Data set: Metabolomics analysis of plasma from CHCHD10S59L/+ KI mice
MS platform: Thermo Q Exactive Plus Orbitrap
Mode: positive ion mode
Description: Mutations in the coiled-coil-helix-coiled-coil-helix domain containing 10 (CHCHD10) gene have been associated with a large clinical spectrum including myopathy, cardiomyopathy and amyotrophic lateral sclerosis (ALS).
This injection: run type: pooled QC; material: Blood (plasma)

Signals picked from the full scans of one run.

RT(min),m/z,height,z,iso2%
7.41,294.155,1.1e6,-,-
7.41,771.539,6.5e5,-,-
7.41,832.572,9.1e5,-,-
7.41,324.229,4.7e5,-,-
7.42,61.041,6.1e5,-,-
7.42,84.912,1.6e6,-,-
7.44,106.087,1.7e6,-,-
7.44,756.556,1.4e6,1,-
7.44,88.076,1.2e6,-,-
7.44,83.061,1.2e6,-,-
7.44,810.532,1.1e6,1,-
7.44,86.909,6.7e5,-,-
7.44,115.087,4.4e5,-,-
7.44,122.097,1.1e6,-,-
7.45,813.521,8.4e5,1,-
7.46,812.517,1.7e6,-,-
7.46,786.531,2.6e6,1,-
7.46,752.489,4.1e5,-,-
7.47,777.586,7.5e5,-,-
7.48,857.550,4.5e5,-,-
7.48,102.092,2.9e6,-,-
7.49,164.129,7.5e5,-,-
7.49,856.547,9.7e5,-,-
7.49,840.578,7.0e5,1,-
7.49,418.314,4.3e5,-,-
7.50,83.061,7.7e5,-,-
7.50,86.061,5.8e5,-,-
7.51,61.041,5.8e5,-,-
7.52,193.998,4.4e5,-,-
7.52,748.516,3.9e5,1,14
7.52,83.061,9.9e5,-,-
7.53,178.024,7.4e5,1,-
7.54,88.076,1.2e6,-,-
7.54,826.528,7.6e5,1,-
7.54,804.578,5.9e5,-,-
7.54,321.218,6.5e5,1,-
7.55,96.081,4.8e5,-,-
7.56,162.050,8.9e5,1,-
7.56,86.061,5.8e5,-,-
7.56,842.525,4.9e5,-,-
